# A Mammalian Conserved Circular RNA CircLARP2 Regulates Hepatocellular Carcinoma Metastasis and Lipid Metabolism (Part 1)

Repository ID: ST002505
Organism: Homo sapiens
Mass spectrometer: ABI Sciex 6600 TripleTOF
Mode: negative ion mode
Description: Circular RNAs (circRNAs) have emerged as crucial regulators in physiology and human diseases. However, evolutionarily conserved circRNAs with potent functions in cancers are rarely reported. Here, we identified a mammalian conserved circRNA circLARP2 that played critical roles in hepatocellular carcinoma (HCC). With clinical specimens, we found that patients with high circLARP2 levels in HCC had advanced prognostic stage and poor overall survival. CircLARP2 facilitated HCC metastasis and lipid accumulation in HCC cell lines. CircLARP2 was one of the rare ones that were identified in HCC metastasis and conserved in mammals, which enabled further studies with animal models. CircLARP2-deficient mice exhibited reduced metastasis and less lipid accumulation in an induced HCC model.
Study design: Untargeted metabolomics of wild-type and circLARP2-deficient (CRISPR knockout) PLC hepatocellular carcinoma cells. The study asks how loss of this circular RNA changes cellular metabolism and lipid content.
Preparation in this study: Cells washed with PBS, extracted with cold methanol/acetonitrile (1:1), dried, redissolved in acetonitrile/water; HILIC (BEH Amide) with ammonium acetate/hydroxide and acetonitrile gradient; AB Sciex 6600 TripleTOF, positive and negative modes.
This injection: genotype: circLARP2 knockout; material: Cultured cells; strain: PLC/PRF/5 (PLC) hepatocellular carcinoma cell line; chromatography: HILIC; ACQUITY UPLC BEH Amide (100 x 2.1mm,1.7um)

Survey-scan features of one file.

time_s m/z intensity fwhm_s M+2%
400 403.0158 1.5e3 6 -
400 351.0919 1.4e3 7 -
401 112.0403 7.8e3 6 -
401 173.5009 6.0e3 5 -
401 145.5946 3.0e3 6 -
401 70.0291 2.3e3 5 -
401 127.6397 1.5e3 4 -
401 373.0811 1.3e3 3 -
401 393.0556 3.6e3 4 -
401 243.0280 2.5e3 4 -
401 103.0405 2.5e3 7 -
401 129.6504 1.2e3 3 -
402 275.0877 8.7e3 4 -
402 116.0352 4.7e3 5 -
402 435.1715 4.4e3 5 -
402 213.0514 3.2e3 6 -
402 71.0135 2.5e3 6 -
402 378.1506 1.0e3 7 -
402 187.0733 5.1e3 5 -
402 510.1239 2.7e3 3 -
402 318.0747 2.7e3 2 -
402 579.2525 1.4e3 4 -
402 115.0520 1.4e3 5 -
402 400.0964 1.3e3 5 -
402 196.0721 1.3e3 3 -
402 509.2120 1.3e3 7 -
403 456.2223 2.3e3 7 -
403 101.0230 1.4e3 12 -
403 177.0407 1.4e3 5 -
403 288.1178 1.3e3 10 -
403 436.1844 1.2e3 6 -
404 311.1027 2.8e3 3 -
404 214.0481 1.7e3 15 -
404 188.9871 1.4e3 10 -
404 288.1224 1.4e3 6 -
404 784.1510 7.2e3 4 -
404 251.0037 6.8e3 5 -
404 323.0953 2.6e3 8 -
404 85.0286 2.0e3 9 -
404 250.0065 1.9e3 5 -
404 171.1388 1.6e3 34 -
404 103.0385 1.6e3 5 -
404 74.0242 1.4e3 23 -
404 169.0607 1.2e3 34 -
404 252.0038 1.1e3 8 -
404 188.9844 1.1e3 6 -
405 331.1594 6.0e3 6 -
405 306.0785 1.7e3 8 -
405 231.0253 1.2e3 6 -
406 331.0414 3.9e3 7 -
406 301.0643 3.0e3 5 -
406 458.2248 2.2e3 7 -
406 444.1711 1.1e3 6 -
407 243.0616 8.6e3 5 -
407 217.0005 2.5e3 11 -
407 673.2325 1.6e3 4 -
407 248.9720 1.4e3 25 -
407 364.1162 1.3e3 6 -
407 432.2073 1.2e3 8 -
408 472.2392 7.3e3 5 -
408 686.0997 6.2e3 4 -
408 633.0870 4.3e3 4 -
408 767.3698 2.9e3 7 14
408 383.1135 1.7e3 11 -
408 655.0667 1.7e3 4 -
408 345.1434 1.5e3 2 -
408 680.3018 1.5e3 4 -
409 209.0227 1.9e3 4 -
409 165.0395 1.2e3 24 -
410 718.1263 3.1e3 5 -
410 421.1549 3.0e3 5 -
410 490.2129 2.9e3 4 -
410 508.1081 1.4e3 5 -
411 506.2093 8.4e3 3 -
411 515.2380 2.2e3 6 -
411 116.0710 1.6e3 5 -
411 273.0377 1.2e3 5 -
412 142.0496 3.3e3 5 -
412 199.0710 2.2e3 6 -
412 515.2314 2.1e3 5 -
413 182.0413 2.1e3 5 -
413 93.0451 2.1e3 22 -
413 595.1422 1.2e3 5 -
413 337.1107 1.1e3 6 -
413 141.0161 7.2e3 35 -
413 217.0827 4.8e3 6 -
413 137.0352 2.3e3 21 -
413 634.0702 1.9e3 4 -
413 96.9691 1.3e3 18 -
413 138.0194 1.2e3 32 -
414 685.3892 2.5e3 5 -
414 473.1873 1.8e3 7 -
414 501.2163 1.8e3 7 -
415 333.0592 6.2e3 8 -
415 536.2194 5.9e3 4 -
415 376.0995 5.8e3 7 -
415 177.0335 5.1e3 5 -
415 671.3247 2.7e3 9 12
415 377.0359 1.6e3 5 -
416 391.1472 6.1e3 5 -
416 272.0523 3.9e3 12 -
416 773.3800 2.6e3 5 -
416 610.0584 1.8e3 5 -
416 254.9895 2.9e3 4 -
416 693.3343 1.5e3 6 11
416 259.0206 1.2e3 7 -
417 555.2025 1.9e3 6 -
417 382.1343 1.0e3 4 -
418 321.1289 6.6e3 11 -
418 331.1124 6.4e3 7 -
418 76.9693 3.4e3 36 -
418 392.0916 3.1e3 8 -
418 484.1632 3.1e3 5 -
418 239.0384 2.6e3 14 -
418 402.1489 2.6e3 8 -
418 110.0726 1.0e3 17 -
419 136.0510 1.2e3 22 -
419 679.2917 2.1e3 5 -
420 258.0386 7.6e3 8 -
420 607.1833 6.4e3 4 8
420 580.1666 5.3e3 4 35
420 383.1186 3.4e3 5 -
420 563.0317 1.4e3 5 -
421 462.1854 7.1e3 4 -
421 458.2248 6.5e3 6 -
421 171.0044 2.3e3 14 -
421 682.0909 1.2e3 5 -
422 463.1831 1.3e3 5 -
422 699.2620 1.3e3 6 -
423 471.1848 4.3e3 5 -
423 650.0649 2.8e3 4 -
423 175.0255 2.1e3 5 -
423 672.0474 1.4e3 4 -
423 269.0741 1.3e3 6 -
423 280.1023 2.2e3 29 -
423 572.2308 1.4e3 5 -
424 115.0031 5.3e3 23 -
424 554.2188 2.0e3 4 -
424 94.9801 1.1e3 34 -
425 132.0294 8.3e3 4 -
425 203.0664 6.9e3 6 -
425 304.1143 3.0e3 10 -
425 225.0495 2.8e3 7 -
425 141.0657 1.7e3 8 -
426 712.1405 1.1e3 8 -
426 85.0287 5.6e3 4 -
426 111.0079 2.3e3 4 -
427 422.1642 1.2e3 6 -
428 436.1731 3.3e3 7 -
428 580.1643 2.6e3 5 -
428 321.1272 2.3e3 8 -
428 551.2182 2.2e3 4 -
428 244.0985 1.3e3 5 -
429 788.2240 1.2e3 6 -
429 357.1059 1.1e3 11 -
429 586.2756 1.1e3 8 -
430 357.1415 1.9e3 8 -
430 330.1280 1.3e3 8 -
430 199.0715 1.1e3 4 -
430 379.0840 1.1e3 6 -
431 558.2547 3.0e3 4 -
431 563.2259 2.6e3 4 -
431 365.0717 2.1e3 6 -
431 462.1831 2.0e3 5 -
431 331.0442 1.5e3 11 -
431 265.0059 1.4e3 5 -
431 387.1487 1.3e3 7 -
431 399.0454 1.3e3 5 -
431 215.0686 1.2e3 4 -
431 318.0198 1.2e3 5 -
431 359.1909 1.1e3 7 -
431 379.0811 1.0e3 6 -
432 260.0873 8.2e3 5 -
432 876.3130 3.3e3 4 -
432 509.0452 1.6e3 8 -
432 185.0912 1.2e3 4 -
433 334.1248 6.3e3 3 -
433 274.1048 5.1e3 5 -
433 440.1327 4.5e3 6 -
433 283.1043 4.4e3 4 -
433 175.0178 2.5e3 6 -
433 236.9881 2.3e3 18 -
433 431.1750 2.0e3 4 -
433 682.1279 2.0e3 8 -
433 515.2486 1.9e3 4 -
433 383.1194 1.7e3 4 -
433 584.2283 1.4e3 3 -
433 306.0773 1.1e3 14 -
434 747.1975 6.3e3 3 -
434 403.5561 4.6e3 6 -
434 247.0389 4.5e3 11 -
434 759.1812 3.0e3 4 -
434 188.0186 2.3e3 3 -
434 272.0509 1.6e3 6 -
434 144.0294 1.5e3 4 -
434 511.1158 1.0e3 4 -
435 403.5514 4.4e3 7 -
435 191.0206 3.7e3 6 -
435 342.9512 3.4e3 4 -
435 302.9915 3.2e3 7 -
435 321.0031 3.2e3 5 -
435 547.0292 3.2e3 2 -
435 210.9999 2.5e3 4 -
435 323.0259 2.4e3 8 -
435 491.0748 2.3e3 4 -
435 362.9796 1.8e3 6 -
435 259.0225 1.3e3 4 -
435 538.0980 1.2e3 4 -
435 634.2119 1.2e3 4 -
435 136.9624 1.1e3 6 -
435 444.0908 6.9e3 4 -
435 642.1567 2.6e3 3 -
435 498.0409 2.5e3 3 -
435 605.0562 2.0e3 8 -
435 810.1277 1.4e3 4 -
436 174.9355 9.2e3 3 -
436 660.0043 9.2e3 4 -
436 638.0253 7.3e3 3 -
436 730.1729 6.5e3 3 -
436 562.0322 6.2e3 5 -
436 420.9943 6.1e3 3 -
436 98.9554 5.5e3 3 -
436 400.9593 4.1e3 3 -
436 191.0177 3.3e3 6 -
436 1081.1125 2.0e3 3 -
436 583.1198 1.9e3 3 -
436 408.0080 1.8e3 4 -
436 675.9758 1.4e3 3 -
436 248.9675 1.3e3 3 -
436 681.9834 1.2e3 5 -
436 97.9579 1.2e3 3 -
437 422.0222 6.9e3 5 -
437 1103.1000 4.4e3 3 -
437 246.0708 3.4e3 4 -
437 622.0663 2.0e3 4 -
437 578.0135 1.2e3 4 -
437 880.0217 1.2e3 3 -
437 96.6623 1.1e3 3 -
437 247.0423 2.9e3 4 -
438 685.0508 4.2e3 3 -
439 503.1198 4.2e3 3 -
439 805.0281 4.4e3 3 -
439 631.0695 2.4e3 6 -
439 711.0602 2.0e3 8 -
439 633.0731 1.6e3 6 -
439 610.1319 1.6e3 4 -
440 811.1652 7.6e3 2 -
440 578.9887 6.7e3 4 -
440 705.9968 3.8e3 3 -
440 923.3604 2.5e3 4 -
440 610.1853 2.4e3 8 -
440 405.9912 2.0e3 6 -
441 642.8944 9.3e3 3 -
441 303.0321 7.8e3 4 -
441 562.9267 7.5e3 3 -
441 401.7338 6.1e3 4 -
441 282.0339 4.7e3 4 -
441 1032.0500 3.0e3 4 -
441 607.2720 2.2e3 3 -
441 405.1435 2.0e3 5 -
441 611.1045 2.0e3 4 -
441 611.2296 2.0e3 4 -
441 614.0718 2.0e3 6 -
441 1013.2458 1.6e3 3 -
441 903.0162 1.6e3 3 -
441 384.9851 6.8e3 6 -
441 644.0302 5.5e3 9 -
441 111.0204 4.2e3 3 -
441 711.0602 2.0e3 8 -
441 586.0598 1.6e3 6 -
442 630.0648 4.8e3 4 -
443 296.0317 3.2e3 3 -
443 762.0341 3.2e3 4 -
444 622.0698 4.6e3 5 -
444 740.0519 2.0e3 8 -
444 963.1100 2.0e3 7 -
444 481.5678 1.2e3 3 -
444 487.0983 4.5e3 3 -
444 562.0341 1.6e3 6 -
445 259.0220 7.6e3 7 -
445 526.1057 5.2e3 3 -
445 222.9763 4.3e3 9 -
445 244.0301 3.7e3 9 -
445 590.0861 1.7e3 6 -
445 599.0970 1.3e3 4 -
445 496.1242 1.3e3 5 -
446 247.0390 7.8e3 9 -
446 188.9614 5.1e3 7 -
446 141.0148 4.6e3 8 -
446 264.9330 3.8e3 7 -
446 190.9503 2.8e3 9 -
446 169.0617 2.0e3 5 -
446 488.2099 1.8e3 4 -
446 478.0935 1.2e3 5 -
446 61.9877 7.6e3 8 -
446 816.2024 5.7e3 4 -
446 301.0341 5.3e3 5 -
446 154.0624 4.8e3 12 -
446 718.2832 4.7e3 4 -
446 282.9415 4.0e3 7 -
446 391.1467 3.6e3 3 -
446 450.1706 2.7e3 5 -
446 178.8823 2.6e3 7 -
446 549.1359 1.9e3 5 -
446 266.9361 1.7e3 3 -
446 331.0450 1.3e3 7 -
446 244.9601 1.0e3 5 -
447 368.0559 3.1e3 5 -
447 183.0389 2.8e3 8 -
447 392.1320 2.7e3 3 -
447 334.1235 2.7e3 5 -
447 693.1210 1.1e3 4 -
447 138.0196 1.1e3 7 -
447 204.0345 1.1e3 5 -
448 424.0447 4.3e3 6 -
448 145.0616 3.1e3 4 -
448 195.0494 3.0e3 6 -
448 308.0281 1.5e3 7 -
448 449.1511 1.1e3 3 -
448 191.0192 4.0e3 7 -
448 212.9593 3.2e3 8 -
448 422.1422 2.2e3 4 -
448 115.0030 2.0e3 7 -
448 516.0484 1.8e3 5 -
448 76.9675 1.7e3 8 -
448 74.0250 1.2e3 5 -
449 445.0504 3.4e3 4 -
449 518.0673 2.5e3 6 -
449 576.0761 1.5e3 5 -
449 209.0570 1.2e3 4 -
449 528.1260 1.1e3 4 -
450 460.0839 8.4e3 3 -
450 635.1181 5.6e3 5 -
450 662.1030 5.6e3 5 -
450 581.1845 5.1e3 3 -
450 520.1064 5.1e3 3 -
450 534.1229 4.7e3 4 -
450 261.0546 4.6e3 4 -
450 637.1543 3.6e3 3 -
450 499.1044 3.5e3 3 -
450 569.1502 3.1e3 4 -
450 183.0768 2.8e3 3 -
450 76.9699 2.4e3 9 -
450 415.0383 2.3e3 5 -
450 227.0666 2.1e3 5 -
450 248.9802 2.0e3 6 -
450 271.0566 1.1e3 4 -
450 168.9905 7.0e3 6 -
450 515.1089 6.4e3 3 -
450 96.9689 5.3e3 6 -
450 343.0212 5.2e3 5 -
450 341.0041 3.5e3 5 -
450 287.0332 2.8e3 4 -
450 388.0599 2.2e3 3 -
450 157.1213 2.1e3 7 -
450 138.9795 1.4e3 4 -
450 430.0769 1.4e3 3 -
450 670.0985 1.3e3 3 -
450 517.1101 1.2e3 3 -
451 585.0664 8.1e3 4 -
451 469.5414 7.4e3 3 -
451 856.1445 2.7e3 3 -
451 553.0460 1.3e3 3 -
452 940.0927 7.2e3 3 -
452 380.0151 7.1e3 4 -
452 78.7178 1.3e3 7 -
452 808.0030 6.1e3 3 -
452 621.0841 5.1e3 6 -
452 622.0803 4.3e3 5 -
452 729.1051 3.2e3 3 -
452 669.0128 2.6e3 4 -
452 522.0486 1.7e3 10 -
453 697.0979 6.2e3 4 -
453 562.9235 6.2e3 4 -
453 1153.0959 5.0e3 4 -
453 522.0351 4.4e3 4 -
453 969.0580 4.3e3 5 -
453 991.0223 2.0e3 5 -
454 1131.1018 8.9e3 4 -
454 562.9343 5.3e3 4 -
454 282.0204 4.1e3 4 -
454 564.2672 2.9e3 4 -
454 569.1029 2.4e3 4 -
454 911.0877 2.0e3 7 -
454 440.0422 2.0e3 6 -
454 706.9902 1.6e3 9 -
454 1197.0280 1.6e3 5 -
454 629.0589 5.9e3 2 -
454 192.0163 5.4e3 4 -
454 452.0431 3.7e3 5 -
454 1175.0989 2.0e3 3 -
454 768.1475 2.0e3 4 -
454 250.9658 1.2e3 6 -
455 605.0619 8.5e3 9 -
455 120.9790 2.0e3 5 -
455 138.9784 1.6e3 15 -
456 669.0324 2.7e3 6 -
456 534.0579 1.2e3 6 -
456 563.0313 6.5e3 12 -
456 569.0599 4.1e3 3 -
